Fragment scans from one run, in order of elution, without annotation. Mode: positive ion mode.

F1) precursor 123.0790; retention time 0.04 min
79.054 [12]; 82.053 [100]; 95.049 [4]; 105.034 [17]

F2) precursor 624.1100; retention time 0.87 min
208.028 [13]; 226.039 [74]; 244.049 [24]; 252.018 [40]; 270.028 [100]
288.039 [11]; 359.093 [15]; 377.102 [9]; 429.060 [70]; 447.072 [42]

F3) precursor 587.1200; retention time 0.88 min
171.033 [20]; 188.073 [19]; 189.044 [28]; 205.097 [21]; 215.023 [26]
226.039 [42]; 252.018 [35]; 270.028 [100]; 392.065 [51]; 410.076 [23]

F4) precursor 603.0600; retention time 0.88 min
121.029 [6]; 208.028 [7]; 226.039 [43]; 244.050 [19]; 252.018 [40]
270.028 [100]; 288.039 [7]; 426.016 [7]; 429.062 [27]; 447.072 [19]

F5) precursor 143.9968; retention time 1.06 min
56.965 [7]; 79.018 [16]; 84.960 [100]; 88.023 [13]; 102.970 [27]
120.024 [6]; 120.981 [15]; 122.019 [16]; 123.020 [5]; 132.026 [6]

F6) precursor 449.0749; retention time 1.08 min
56.965 [18]; 84.960 [34]; 98.975 [56]; 116.986 [66]; 134.997 [100]
195.033 [38]; 213.043 [68]; 237.043 [37]; 257.034 [33]; 281.033 [18]

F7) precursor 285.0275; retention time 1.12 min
84.960 [100]; 86.097 [5]; 102.970 [35]; 120.981 [23]; 127.051 [6]
138.991 [4]; 223.028 [14]; 240.134 [4]; 241.039 [4]

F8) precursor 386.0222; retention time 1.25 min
150.092 [12]; 176.071 [6]; 185.012 [16]; 209.044 [12]; 247.028 [8]
265.038 [69]; 283.049 [89]; 301.059 [7]; 344.995 [72]; 363.006 [100]

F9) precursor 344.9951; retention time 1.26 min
167.002 [5]; 185.012 [21]; 197.012 [11]; 239.060 [5]; 247.027 [13]
265.038 [88]; 283.048 [100]; 305.000 [4]; 323.012 [5]; 344.996 [53]

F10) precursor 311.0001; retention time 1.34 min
178.018 [21]; 180.033 [19]; 196.028 [23]; 198.044 [22]; 206.012 [21]
208.028 [8]; 224.023 [100]; 242.034 [23]; 287.984 [91]; 305.995 [36]

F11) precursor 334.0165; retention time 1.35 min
178.018 [18]; 180.033 [14]; 196.028 [17]; 198.044 [16]; 206.012 [19]
224.023 [89]; 242.034 [20]; 269.974 [8]; 287.984 [100]; 305.995 [39]

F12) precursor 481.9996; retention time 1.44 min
139.039 [4]; 206.013 [20]; 224.023 [100]; 242.034 [23]; 287.984 [28]
305.994 [4]; 321.054 [5]; 339.065 [24]; 385.014 [15]; 403.027 [31]

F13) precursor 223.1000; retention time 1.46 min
103.054 [7]; 117.070 [5]; 131.049 [100]; 132.081 [5]; 137.060 [27]
145.065 [8]; 147.044 [7]; 163.075 [81]; 177.103 [9]; 205.100 [16]

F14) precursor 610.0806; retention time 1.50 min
192.033 [18]; 210.044 [60]; 228.054 [13]; 236.023 [58]; 254.033 [97]
327.101 [25]; 351.066 [10]; 397.071 [100]; 398.074 [8]; 415.081 [41]

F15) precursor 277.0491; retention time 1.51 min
56.965 [5]; 84.081 [8]; 105.034 [11]; 186.091 [4]; 192.033 [20]
210.044 [75]; 228.055 [16]; 236.023 [51]; 254.034 [100]; 272.044 [6]

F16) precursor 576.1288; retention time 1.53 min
192.033 [36]; 210.044 [87]; 228.054 [15]; 236.023 [68]; 254.033 [100]
327.101 [30]; 353.081 [8]; 397.071 [77]; 398.074 [5]; 415.081 [29]

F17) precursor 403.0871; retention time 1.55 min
105.034 [88]; 133.065 [14]; 134.060 [17]; 162.055 [19]; 175.075 [15]
193.086 [23]; 224.030 [100]; 227.125 [10]; 295.102 [17]; 383.082 [23]

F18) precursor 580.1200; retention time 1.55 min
196.026 [23]; 210.044 [13]; 214.037 [88]; 232.047 [19]; 240.016 [53]
254.033 [14]; 258.026 [100]; 331.094 [29]; 401.064 [77]; 419.075 [33]

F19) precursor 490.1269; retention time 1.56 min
105.034 [100]; 130.050 [9]; 148.039 [5]; 162.022 [19]; 180.011 [23]
180.066 [47]; 206.027 [13]; 269.059 [8]; 311.069 [10]

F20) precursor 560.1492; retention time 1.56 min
105.034 [13]; 118.065 [68]; 311.123 [100]; 312.126 [9]; 329.134 [64]
330.137 [7]; 355.113 [7]; 381.093 [39]; 382.096 [4]; 399.104 [10]

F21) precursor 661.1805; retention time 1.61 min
116.002 [6]; 160.028 [7]; 192.033 [6]; 206.049 [13]; 259.075 [100]
260.059 [8]; 277.086 [69]; 321.075 [9]; 438.134 [13]; 482.123 [42]

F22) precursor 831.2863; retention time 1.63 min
142.018 [5]; 160.028 [8]; 192.033 [6]; 206.049 [7]; 259.075 [100]
260.079 [5]; 277.086 [67]; 344.128 [17]; 479.197 [5]; 567.176 [22]

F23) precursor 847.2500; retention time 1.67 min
232.043 [19]; 234.021 [100]; 273.031 [16]; 274.040 [96]; 275.047 [88]
293.058 [100]; 307.037 [67]; 319.037 [41]; 361.085 [16]; 583.149 [19]

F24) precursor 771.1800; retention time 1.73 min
206.049 [10]; 259.075 [100]; 260.056 [9]; 275.070 [7]; 277.086 [71]
321.076 [37]; 339.087 [12]; 427.118 [19]; 507.075 [7]; 567.176 [10]

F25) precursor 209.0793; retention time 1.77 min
84.960 [11]; 103.054 [5]; 121.028 [6]; 123.044 [20]; 131.049 [40]
143.997 [4]; 147.044 [9]; 149.060 [100]; 191.069 [6]; 191.106 [5]

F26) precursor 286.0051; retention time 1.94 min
181.017 [38]; 184.004 [7]; 199.028 [100]; 201.044 [7]; 217.039 [16]
226.144 [7]; 244.979 [10]; 262.990 [71]; 281.000 [59]; 286.005 [5]

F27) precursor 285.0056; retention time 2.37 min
117.057 [13]; 143.073 [15]; 164.070 [7]; 207.101 [6]; 211.990 [5]
221.117 [5]; 225.969 [94]; 239.000 [5]; 267.979 [100]; 268.982 [4]

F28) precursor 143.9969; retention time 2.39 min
56.965 [15]; 70.013 [11]; 79.018 [100]; 84.960 [91]; 88.023 [75]
102.970 [24]; 120.024 [8]; 120.981 [13]; 121.966 [35]; 122.019 [38]

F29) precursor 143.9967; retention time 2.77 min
56.965 [12]; 70.013 [11]; 79.018 [100]; 84.960 [33]; 88.023 [66]
97.029 [4]; 102.970 [9]; 120.981 [5]; 121.966 [21]; 122.019 [20]

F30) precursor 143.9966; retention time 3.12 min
56.965 [11]; 70.013 [12]; 79.018 [100]; 84.960 [20]; 88.023 [65]
102.970 [5]; 121.966 [16]; 122.019 [14]

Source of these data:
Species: Homo sapiens
Instrument: Q Exactive
Run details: extract: methanol; clinical group: healthy; method: C18 positive ESI, Q Exactive; material: urine
Dataset: Amerindians UrbanizationGradient
Accession: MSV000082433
